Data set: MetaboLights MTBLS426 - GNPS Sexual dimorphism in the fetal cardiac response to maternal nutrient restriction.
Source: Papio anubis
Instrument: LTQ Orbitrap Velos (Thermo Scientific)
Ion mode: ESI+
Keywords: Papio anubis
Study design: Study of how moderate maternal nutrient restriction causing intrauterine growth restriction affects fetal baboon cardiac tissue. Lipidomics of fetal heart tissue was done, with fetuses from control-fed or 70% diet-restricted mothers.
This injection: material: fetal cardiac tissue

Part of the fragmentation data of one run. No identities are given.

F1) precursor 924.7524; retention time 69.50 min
strong (>30%): 597.5585 645.5774 669.5808 907.8964
medium (5-30%): 351.2427 575.5978 577.6019 578.5933 579.6129 623.6704 626.6172 627.6971 647.6718 906.9455
weak (<5%): 576.6077 643.6999 671.4963

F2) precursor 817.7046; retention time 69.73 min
strong (>30%): 183.9693
medium (5-30%): 184.9753 185.9832 758.7279 799.8265

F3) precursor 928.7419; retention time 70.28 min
strong (>30%): 599.6567 600.6537 645.6379 646.6298 671.6652 672.6594
medium (5-30%): 351.2849 577.6786 623.6028 649.6456 673.6520
weak (<5%): 352.2542 578.7159 647.6328

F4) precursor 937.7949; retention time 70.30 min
strong (>30%): 616.7110 639.5201 877.6681 920.0407 920.9097
medium (5-30%): 589.5984 590.6479 615.6431 627.5964 628.7051 636.7642 637.6404 638.6540 640.5695 650.6486 664.7933 878.7968 919.2647

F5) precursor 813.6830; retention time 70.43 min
strong (>30%): 183.9652
medium (5-30%): 795.8479
weak (<5%): 753.7072

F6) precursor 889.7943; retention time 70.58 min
strong (>30%): 94.9417 129.0406 158.8011 184.0733 225.2274 262.9616 341.3074 413.1368 450.2407 535.8383 549.4670 565.5798 577.4971 786.5317 816.2831

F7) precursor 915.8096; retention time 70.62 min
strong (>30%): 897.3461 898.0017 898.8779
medium (5-30%): 351.3658 565.8500 587.6196 588.6163 604.7213 606.7521 616.7404 631.6910 645.7695 646.6353 659.6694 673.8228 855.8583 879.8883 880.9944

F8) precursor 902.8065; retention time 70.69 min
strong (>30%): 601.7206 602.7131 603.6929 604.6940 605.7134 885.9828
medium (5-30%): 867.9667 885.0266

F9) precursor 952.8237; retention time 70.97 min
strong (>30%): 605.7697 606.7540 607.7213 936.0007
medium (5-30%): 311.3282 601.7111 603.7163 604.7625 629.7371 650.7294 651.7120 652.7197 653.7160 655.7484 679.7298 917.9980 935.0107
weak (<5%): 312.3016

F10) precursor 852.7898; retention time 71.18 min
strong (>30%): 552.6619 553.6366 578.7010 579.6461
medium (5-30%): 551.6943 577.6870 835.9241

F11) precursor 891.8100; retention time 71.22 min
strong (>30%): 533.6630 551.7275 569.6693 575.7432 576.7418 589.8048 591.6573 592.7617 593.7729 594.7684 603.7099 604.7432 617.6953 618.8217 760.8846 835.9196 873.9918 875.0088

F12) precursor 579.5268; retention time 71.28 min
strong (>30%): 239.2625 240.2525 265.2721 266.2601
medium (5-30%): 123.0644 135.0724 137.0682 149.0977 151.0920 165.1214 221.2401 247.2738 248.2773 267.2470 313.3398 314.3377 321.3556 322.3403

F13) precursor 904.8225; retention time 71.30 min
strong (>30%): 603.7156 604.6926 605.6476 887.9371
medium (5-30%): 602.6701 606.6680 607.6526 630.7242 631.7007 886.9623
weak (<5%): 578.6663 579.6330

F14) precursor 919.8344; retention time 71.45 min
strong (>30%): 575.6827 577.6878 579.6374 603.6810 859.9609 863.9344 901.8854 902.9303
medium (5-30%): 369.3312 615.5612 620.8931 635.5698 637.8933 649.6757 663.8262 788.8813 837.8318 860.7854

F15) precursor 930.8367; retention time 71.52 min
strong (>30%): 629.7316 631.7336 914.0195
medium (5-30%): 602.7090 603.7202 604.7104 605.7099 606.7189 607.7280 627.6683 628.7177 630.7398 632.7297 633.7377 656.7598 657.7511 895.9933 913.1615

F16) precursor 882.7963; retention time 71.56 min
strong (>30%): 625.6767 626.6653
medium (5-30%): 597.7013 598.6385 599.6395 600.6797 601.6604 602.6395 603.6918 627.7467 823.6245 866.0093 866.9251
weak (<5%): 240.2260

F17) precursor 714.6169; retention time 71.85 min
strong (>30%): 369.4514
medium (5-30%): 551.6642 696.7988 697.7689
weak (<5%): 441.5186 655.4901

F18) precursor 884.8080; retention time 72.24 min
strong (>30%): 599.6806 600.7220 627.7234 628.7245
medium (5-30%): 240.2139 504.5955 601.6406 602.6180 603.6202 629.7011 826.7339 867.8939 868.9864

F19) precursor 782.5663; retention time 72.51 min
strong (>30%): 183.9895 723.5579
medium (5-30%): 509.5535 523.5567 537.6140 599.6366 724.6531
weak (<5%): 764.7858

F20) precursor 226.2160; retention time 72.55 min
strong (>30%): 166.0596 209.1857
medium (5-30%): 57.9258 140.1646 141.1282 153.1144 168.0796 184.1411 185.0711
weak (<5%): 123.0729 206.1889

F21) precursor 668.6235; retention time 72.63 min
strong (>30%): 370.4210 371.3997 650.7391
medium (5-30%): 283.3079 311.3025 529.5152 608.8060 609.5973 610.3588 651.7576
weak (<5%): 526.5247 640.1732

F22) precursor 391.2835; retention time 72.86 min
strong (>30%): 148.9332 279.1193
medium (5-30%): 71.0195 113.0684 166.9495 261.1775

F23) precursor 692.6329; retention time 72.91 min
strong (>30%): 369.3844 674.7612 675.7885
medium (5-30%): 233.1729 341.3299 483.5438 494.4687 547.2466 551.6234 605.6102 615.3886 616.6501 632.6391 634.6005 635.6801 650.6315 664.3030 665.6769

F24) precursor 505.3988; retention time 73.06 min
strong (>30%): 487.5051
medium (5-30%): 219.2181 283.1177 308.3314 351.4340 445.2852 447.3897 459.4959 469.8000 488.4625 496.5750 497.4315
weak (<5%): 417.3961 431.3084 439.7126 446.2782 467.2687

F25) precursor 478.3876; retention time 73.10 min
strong (>30%): 421.4124 460.5289 461.5173
medium (5-30%): 161.1605 250.3148 341.3521 390.0912 417.7625 418.4514 420.3947 425.3697 433.4173 437.3105 442.3690 443.4548 462.3353 464.6604 470.5473

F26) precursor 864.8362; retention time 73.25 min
strong (>30%): 565.6813 577.7773 591.6690 847.0671 847.8906
medium (5-30%): 462.5411 563.7515 566.7629 579.9921 593.7336 605.8616 780.8031 802.6894 805.0167 805.9366 806.8432 828.6413 856.0733

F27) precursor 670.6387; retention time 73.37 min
strong (>30%): 523.6277 652.6663 653.6222
medium (5-30%): 298.0962 303.2736 361.2876 370.4426 397.3607 411.3731 532.5089 551.6450 570.9030 594.5697 610.1517 611.4359 612.5427 628.7331 635.2307

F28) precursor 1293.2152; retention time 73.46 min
strong (>30%): 1041.9822 1234.2776 1276.0430 1276.7445
medium (5-30%): 824.7842 846.6781 1039.9473 1060.7809 1081.9545 1082.9171 1105.4550 1211.2476 1218.7301 1222.4473 1224.1102 1236.6437 1258.3690 1263.5461

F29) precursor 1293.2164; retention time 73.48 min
strong (>30%): 1042.0278 1233.2512 1274.5370 1275.4423
medium (5-30%): 941.4568 1040.0618 1059.7275 1073.5968 1080.2769 1124.3717 1215.6646 1219.2903 1231.5220 1238.3002 1239.4221 1257.4397 1258.3123 1276.2871

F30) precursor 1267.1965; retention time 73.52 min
strong (>30%): 1207.1808 1249.4530
medium (5-30%): 693.6074 792.9709 830.8049 837.9437 982.5432 1129.4816 1132.2795 1163.1661 1181.8239 1187.3650 1190.0348 1219.9037 1222.5420 1230.5630 1237.7527 1250.5348

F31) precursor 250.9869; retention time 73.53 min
strong (>30%): 241.9875 250.9878
medium (5-30%): 223.9769

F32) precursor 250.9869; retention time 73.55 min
strong (>30%): 233.1646
medium (5-30%): 117.0850 121.0638 123.1645 149.1085 167.1527 175.1290 191.2381 193.2121 195.2030 205.2106 209.2525 215.2041 223.2309 234.2912
weak (<5%): 142.9617 165.1402 182.1889

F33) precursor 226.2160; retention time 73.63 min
strong (>30%): 166.1620 208.1693
medium (5-30%): 100.0513 140.0702 155.1121 167.1829 180.2133 181.0722 182.1027 184.1788
weak (<5%): 197.2088

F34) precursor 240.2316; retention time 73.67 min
strong (>30%): 86.0541 100.1337 180.2149 181.1071 182.2110 222.1476 223.1676
medium (5-30%): 136.9748 141.1519 142.1181 152.1318 155.1315 196.2146 198.1264 204.1917 205.2137 210.0084 212.2046

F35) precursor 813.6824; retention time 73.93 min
strong (>30%): 184.0547 795.8298
medium (5-30%): 673.6776 753.7708 754.7654 755.7595 771.7181

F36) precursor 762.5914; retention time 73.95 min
strong (>30%): 184.0453
medium (5-30%): 185.0470 186.0633 378.2148 621.7308 719.6855 744.7849 745.7254
weak (<5%): 702.6754

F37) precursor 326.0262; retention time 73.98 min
strong (>30%): 265.9307 267.0520 307.3181 308.3391 309.3701
medium (5-30%): 88.0967 154.0832 196.0903 198.2462 210.2034 239.2506 268.2825 270.2039 283.2619 285.2273 289.3122 290.2851 291.3377

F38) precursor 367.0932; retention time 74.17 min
strong (>30%): 109.1006 131.0015 149.9417 182.2099 254.7708 267.2674 311.1647 339.2353 339.8457 349.2149 349.2971 356.3541

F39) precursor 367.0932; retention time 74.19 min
strong (>30%): 309.0024 340.1235 349.3894
medium (5-30%): 293.3002 307.2196 331.3351 348.3428 350.3303
weak (<5%): 149.0918 311.3212 339.2869

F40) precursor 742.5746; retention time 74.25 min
strong (>30%): 184.0096 601.6566
medium (5-30%): 502.4435 724.8020 725.8471

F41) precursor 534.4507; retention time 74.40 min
strong (>30%): 516.5408 517.6018
medium (5-30%): 251.1819 313.3658 408.4592 417.2654 422.3766 434.5217 439.3973 473.8085 474.6654 476.3246 488.4633 490.5434 499.4955 505.2290 518.5167 525.8368

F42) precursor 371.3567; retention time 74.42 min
strong (>30%): 244.2666 259.2728 311.2371 353.3261 354.2490 355.1344
medium (5-30%): 129.0009 147.0351 204.2242 241.2761 258.2351 268.2248 289.2813 291.1072 314.2689 315.2979 329.2006 356.1847

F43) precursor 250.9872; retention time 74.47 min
strong (>30%): 241.9875 250.9877
medium (5-30%): 223.9769

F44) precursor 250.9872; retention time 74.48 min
strong (>30%): 215.2254 233.2840
medium (5-30%): 117.1305 121.1399 123.0987 133.1034 149.1346 173.2236 175.1111 177.2143 181.2274 187.1666 191.2188 193.2474 195.2229 208.1725 209.0923 234.2404

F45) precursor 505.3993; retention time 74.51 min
strong (>30%): 487.5355 488.5618 497.3557
medium (5-30%): 267.2942 349.3302 442.2532 444.4842 445.4511 447.5230 460.5564 463.3402 470.6714 496.1726
weak (<5%): 239.2764 403.4603 464.2387 469.4354 483.5246

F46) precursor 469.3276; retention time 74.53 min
strong (>30%): 329.2803 409.4284 430.7948 451.4686 452.5259
medium (5-30%): 123.0975 169.0413 213.1653 330.2430 410.3425 411.3192 424.9833 426.6906 427.5153 439.4181 440.1690 460.3134 461.0800

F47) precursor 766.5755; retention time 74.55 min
strong (>30%): 184.1248 625.6584 707.6274
medium (5-30%): 495.5560 521.5720 526.4995 723.5573 748.8595 749.7582
weak (<5%): 523.5999 708.6417

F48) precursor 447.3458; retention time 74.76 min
strong (>30%): 141.0840 289.1572 307.2296
medium (5-30%): 85.1138 99.0848 149.0168

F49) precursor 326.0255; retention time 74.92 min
strong (>30%): 224.9788 266.0052 266.9893
medium (5-30%): 223.9781
weak (<5%): 222.9934

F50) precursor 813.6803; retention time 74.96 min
strong (>30%): 184.0367
medium (5-30%): 673.6592 754.7378 755.7744 771.0340 771.6984 795.9037
weak (<5%): 796.8149

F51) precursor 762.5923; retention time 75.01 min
strong (>30%): 184.0044
medium (5-30%): 185.0162 186.0937 719.7166 744.8521 745.8362

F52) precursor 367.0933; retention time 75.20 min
strong (>30%): 135.1155 149.1320 200.8465 209.1215 224.9799 234.8428 303.2336 321.1669

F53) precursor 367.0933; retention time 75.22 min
strong (>30%): 309.0991 349.3306
medium (5-30%): 307.3596 325.3130 340.2368 348.6620 350.3912
weak (<5%): 289.2903 293.2553 311.3821 324.2822 339.2307

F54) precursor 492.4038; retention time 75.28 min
strong (>30%): 474.5038 475.4631
medium (5-30%): 123.1320 292.2971 300.2227 307.2655 325.2036 381.0031 430.4362 432.4095 433.2450 434.4782 438.3834 446.7274 447.4380 450.4225 457.3862 473.4704

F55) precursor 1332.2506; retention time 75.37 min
strong (>30%): 1315.4548
medium (5-30%): 836.8497 954.1778 1233.4553 1271.4474 1314.4355
weak (<5%): 933.9811 955.1929 1123.2585 1203.9392

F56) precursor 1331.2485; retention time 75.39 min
strong (>30%): 1314.5244
medium (5-30%): 325.3646 545.7194 599.7100 613.7592 667.7837 681.7858 723.8646 764.0955 818.0043 823.8572 885.8303 1010.0985 1022.1170 1158.3900 1232.3860 1312.3733 1313.4884

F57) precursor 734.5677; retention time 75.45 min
strong (>30%): 183.9901
medium (5-30%): 716.7849 717.8506

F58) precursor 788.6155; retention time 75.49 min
strong (>30%): 184.0170
medium (5-30%): 729.6931 770.9872
weak (<5%): 184.9432

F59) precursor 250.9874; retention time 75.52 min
strong (>30%): 241.9875 250.9878
medium (5-30%): 223.9769

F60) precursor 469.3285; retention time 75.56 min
strong (>30%): 409.2612 439.3275 451.4201 452.3806
medium (5-30%): 199.0839 329.1897 330.1839 410.3637 411.4389 415.4554 423.4000 424.4162 427.4755 430.3684 433.3945 440.0024 460.5433 461.4844
